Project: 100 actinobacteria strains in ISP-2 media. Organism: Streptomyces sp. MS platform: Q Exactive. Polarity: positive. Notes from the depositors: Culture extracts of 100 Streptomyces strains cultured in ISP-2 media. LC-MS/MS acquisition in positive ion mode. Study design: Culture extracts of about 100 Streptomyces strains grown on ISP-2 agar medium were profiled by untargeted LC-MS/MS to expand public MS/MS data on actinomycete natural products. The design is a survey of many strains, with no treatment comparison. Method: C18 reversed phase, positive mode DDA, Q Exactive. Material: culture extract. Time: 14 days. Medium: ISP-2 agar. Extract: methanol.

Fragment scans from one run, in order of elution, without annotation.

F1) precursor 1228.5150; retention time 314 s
484.2035/100.00, 429.2093/86.67, 358.1721/86.13, 661.3149/82.03, 501.2305/71.68, 572.2670/62.60, 390.1986/48.24, 518.2573/47.05, 555.2405/46.92, 329.1479/31.08, 128.0706/30.79, 846.3799/26.93, 669.2725/26.32, 272.1245/25.66, 483.2191/19.95, 686.2976/17.71, 456.2086/16.06, 341.1451/14.49

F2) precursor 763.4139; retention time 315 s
566.3084/100.00, 548.2976/33.33, 567.3115/19.25, 522.3185/17.87, 540.3289/17.03, 271.1441/14.15, 349.1909/12.70, 731.3879/11.31, 348.1666/7.29, 296.1714/6.25, 392.1968/5.23, 549.2853/4.31, 531.2715/4.31, 549.2938/4.19, 732.3914/4.00, 183.0875/3.78, 541.3326/3.14, 313.1984/2.76

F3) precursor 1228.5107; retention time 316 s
484.2036/100.00, 661.3147/91.06, 429.2087/86.33, 501.2302/86.18, 358.1719/81.69, 572.2672/73.24, 555.2408/56.10, 518.2564/43.09, 390.1980/40.67, 329.1453/24.60, 367.1608/24.01, 483.2188/21.88, 128.0704/20.17, 669.2719/20.14, 272.1241/19.75, 686.2983/18.69, 412.1821/16.28, 757.3342/16.28

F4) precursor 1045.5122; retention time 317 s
552.2928/100.00, 299.1824/70.75, 691.3555/52.69, 681.3507/47.83, 880.4342/37.48, 534.2816/34.03, 383.1752/33.54, 711.3607/23.61, 508.3040/22.38, 553.2931/19.97, 464.2608/15.01, 854.4526/13.82, 717.3697/13.51, 526.3120/12.49, 637.3602/12.49, 271.1437/11.73, 682.3522/10.52, 335.1752/10.38

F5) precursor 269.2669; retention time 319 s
269.2667/100.00, 250.2528/59.42, 251.2561/21.76, 252.2319/5.63, 110.0963/2.44, 121.1010/1.85, 251.2284/1.46, 109.1011/1.33

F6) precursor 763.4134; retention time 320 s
566.3084/100.00, 548.2977/53.96, 349.1910/24.07, 567.3110/18.98, 540.3290/16.54, 284.2588/14.99, 731.3860/13.38, 271.1441/13.22, 522.3177/12.70, 266.2475/11.17, 531.2709/9.95, 348.1667/9.48, 549.2997/9.08, 296.1713/8.00, 598.3351/7.15, 392.1961/5.32, 713.3750/4.46, 123.0804/4.25

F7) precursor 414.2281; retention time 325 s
237.1824/100.00, 314.2452/47.02, 310.2739/37.60, 292.2632/34.40, 263.2368/19.85, 266.1286/9.42, 238.1863/7.60, 333.2401/7.32, 395.2975/6.96, 315.2486/6.21, 396.0979/5.87, 349.1573/5.54, 190.0682/5.43, 313.1978/4.65, 132.0807/4.55, 378.0864/4.55, 332.2560/4.39, 267.1320/3.75

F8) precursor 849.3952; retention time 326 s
684.3174/100.00, 401.2294/82.86, 462.2458/62.60, 299.1824/42.50, 658.3377/38.53, 849.3943/37.21, 284.2582/23.79, 685.3201/20.39, 568.3240/18.57, 652.2896/18.08, 348.1663/16.69, 237.1348/16.13, 282.1562/15.72, 566.3063/15.62, 627.3248/14.92, 266.2478/14.76, 634.2802/14.32, 120.0807/13.75

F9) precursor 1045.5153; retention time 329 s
691.3566/100.00, 552.2919/55.03, 880.4344/48.73, 299.1829/31.03, 534.2817/29.39, 692.3575/15.61, 854.4538/14.33, 820.4114/10.89, 881.4373/10.62, 271.1436/9.86, 665.3782/9.78, 856.4321/9.46, 535.2672/9.00, 383.1749/7.89, 681.3501/7.62, 526.3113/6.46, 691.3021/6.43, 282.1555/6.39

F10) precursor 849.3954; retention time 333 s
684.3171/100.00, 462.2459/74.12, 401.2295/67.82, 299.1822/40.65, 568.3242/23.32, 658.3376/23.11, 627.3251/22.13, 685.3196/17.94, 849.3956/15.44, 652.2901/13.99, 120.0807/11.45, 552.2916/10.88, 336.1049/10.43, 348.1660/10.25, 384.2028/8.26, 402.2324/7.78, 282.1559/7.68, 659.3395/7.60

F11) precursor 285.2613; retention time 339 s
266.2476/100.00, 267.2509/44.29, 285.2616/31.81, 266.2740/18.74, 110.0963/11.36, 249.2210/3.40, 248.2370/3.39, 252.2321/3.00, 138.1276/2.18, 264.2682/1.91, 111.0996/1.91, 268.2544/1.64, 249.2399/1.54, 250.2245/1.53, 124.1119/1.49, 253.2351/1.29, 137.1323/1.21, 109.1011/1.07

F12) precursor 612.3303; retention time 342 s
394.2044/100.00, 376.1937/46.46, 220.0425/12.96, 395.2076/12.38, 194.0268/8.97, 168.0476/6.30, 377.1970/5.44, 507.2880/5.42, 368.2251/4.35, 358.1832/3.45, 307.1105/2.41, 280.2635/1.97, 298.2736/1.80, 194.0630/1.77, 350.2143/1.68, 282.2789/1.58, 508.2903/1.23, 198.0219/1.14

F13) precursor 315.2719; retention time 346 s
296.2580/100.00, 297.2613/50.39, 278.2475/47.75, 315.2719/45.46, 279.2509/23.74, 114.0912/15.97, 124.0755/11.30, 140.1067/6.74, 142.0860/5.61, 122.0962/3.72, 109.1010/2.33, 298.2641/2.07, 115.0945/1.94, 125.0788/1.76, 126.0911/1.71, 100.0755/1.70, 260.2367/1.64, 141.1100/1.05

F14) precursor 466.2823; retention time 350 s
164.0705/100.00, 146.0599/24.85, 393.0859/11.77, 293.2109/10.42, 318.2061/8.61, 165.0739/5.15, 336.2166/4.14, 137.1324/3.91, 311.2212/3.11, 300.1956/2.90, 163.0865/2.72, 163.1480/2.58, 278.1022/2.27, 260.0916/2.08, 337.0227/1.86, 113.0595/1.84, 275.2004/1.65, 147.0631/1.64

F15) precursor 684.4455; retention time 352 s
280.2632/100.00, 298.2738/90.92, 281.2665/10.07, 299.2772/9.33, 263.2368/5.19, 262.2527/2.85, 124.1119/1.72

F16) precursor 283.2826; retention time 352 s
283.2823/100.00, 264.2686/56.00, 265.2719/21.49, 266.2475/11.49, 265.2436/5.47, 110.0963/2.98, 121.1011/2.10, 124.1120/2.08, 121.0647/1.76, 109.1011/1.65, 108.0807/1.58, 123.0802/1.55, 125.1153/1.30, 264.2303/1.23, 236.2010/1.22, 111.0802/1.11, 135.1166/1.02

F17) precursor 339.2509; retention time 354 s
280.2632/100.00, 298.2737/19.64, 322.2737/14.09, 281.2666/9.50, 339.2502/8.78, 321.2423/8.62, 263.2367/8.00, 153.0909/7.87, 109.1011/4.53, 152.1070/4.03, 303.2314/3.79, 125.0596/3.35, 135.1167/3.11, 115.0388/3.08, 170.1174/2.94, 304.2632/2.59, 299.2767/2.57, 320.2950/2.44

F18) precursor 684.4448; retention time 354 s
280.2633/100.00, 298.2738/80.27, 281.2666/12.45, 299.2771/9.83, 263.2368/5.73, 262.2531/3.12, 124.1121/1.23

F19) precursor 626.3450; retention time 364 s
408.2200/100.00, 390.2094/47.14, 409.2233/14.56, 220.0427/12.14, 194.0269/8.23, 521.3036/6.52, 391.2128/6.09, 168.0476/5.77, 296.2943/5.07, 382.2403/3.90, 372.1986/3.74, 307.1106/3.04, 298.2740/1.86, 364.2307/1.81, 123.0803/1.66, 280.2632/1.54, 279.1161/1.54, 192.0473/1.22

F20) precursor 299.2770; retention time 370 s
280.2632/100.00, 281.2666/45.73, 299.2771/29.05, 110.0963/10.85, 280.2897/3.07, 262.2526/2.48, 138.1276/2.20, 282.2696/2.19, 263.2366/2.07, 111.0997/1.71, 124.1119/1.09, 263.2560/1.06

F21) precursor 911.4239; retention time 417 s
173.0209/100.00, 349.0892/96.00, 275.0524/36.01, 109.0284/18.91, 177.0756/14.93, 383.2786/6.99, 239.2368/5.96, 350.0923/5.02, 127.0388/4.96, 155.0104/3.44, 141.0546/3.34, 528.2029/2.95, 257.0417/2.56, 313.2734/1.99, 174.0242/1.65, 123.1167/1.31, 113.0596/1.23, 123.0802/1.19

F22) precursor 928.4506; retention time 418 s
349.0893/100.00, 173.0209/59.18, 275.0523/24.19, 109.0283/10.33, 177.0757/8.32, 383.2789/7.97, 350.0925/4.97, 239.2367/3.56, 127.0390/3.34, 155.0104/1.82, 141.0546/1.77, 401.2903/1.77, 113.0596/1.61, 123.0803/1.27, 257.0420/1.11, 159.0652/1.03, 313.2736/1.02, 384.2819/1.01

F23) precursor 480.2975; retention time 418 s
164.0705/100.00, 293.2109/34.99, 146.0600/24.56, 311.2214/13.02, 275.2004/6.35, 163.1480/6.17, 165.0738/5.87, 294.2144/5.15, 336.2166/4.50, 318.2062/4.47, 137.1324/4.24, 125.0596/3.36, 115.0389/3.24, 155.1429/2.57, 113.0596/2.39, 260.0916/2.29, 312.2249/1.96, 109.1011/1.61

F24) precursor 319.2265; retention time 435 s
319.2246/100.00, 123.0440/39.87, 109.1011/39.38, 135.1167/27.10, 113.0232/25.39, 121.1011/23.46, 149.0597/14.73, 279.1201/11.94, 301.2160/11.72, 133.0646/10.66, 123.1167/10.53, 105.0699/10.39, 191.1792/10.08, 131.0854/10.00, 149.1324/9.83, 107.0854/9.25, 111.0441/8.91, 133.1013/8.20

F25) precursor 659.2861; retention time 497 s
659.2867/100.00, 209.0781/11.63, 123.0803/11.30, 123.0416/11.17, 181.0831/8.93, 197.0786/7.89, 113.0596/7.67, 267.1203/6.25, 137.0574/6.22, 341.1572/6.17, 223.0944/5.61, 195.0992/5.47, 135.1165/5.06, 656.4698/4.43, 109.1012/4.38, 109.0650/4.08, 271.1157/3.99, 526.7744/3.96

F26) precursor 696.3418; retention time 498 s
581.2428/100.00, 525.1799/29.52, 637.3054/27.78, 582.2462/16.87, 638.3085/6.37, 526.1839/3.13, 469.1174/3.11, 393.0862/2.62, 337.0235/1.75, 554.4869/1.72, 123.0415/1.34, 123.0805/1.29

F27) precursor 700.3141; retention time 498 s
659.2871/100.00, 660.2905/20.68, 700.3137/17.40, 123.0414/1.44, 123.0802/1.10

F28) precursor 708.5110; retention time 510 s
551.3281/100.00, 495.2657/73.93, 607.3905/71.58, 552.3314/23.18, 663.4536/19.96, 566.4860/17.76, 496.2691/13.90, 608.3934/12.93, 567.4883/10.89, 123.0805/5.46, 313.8949/4.37, 123.0416/4.32, 495.2305/4.28, 551.2854/4.06, 439.2035/4.05, 313.9100/3.88, 313.9256/3.61, 664.4547/3.24

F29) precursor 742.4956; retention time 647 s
699.4557/100.00, 601.4780/60.21, 164.0083/31.81, 120.9660/26.73, 700.4592/19.58, 742.4963/17.92, 226.9513/16.99, 579.4968/16.11, 331.2606/12.32, 587.4609/11.66, 685.4387/11.41, 345.2764/11.13, 427.2215/10.92, 602.4810/10.58, 441.2373/9.30, 579.5356/8.75, 601.5183/8.36, 240.9670/7.31
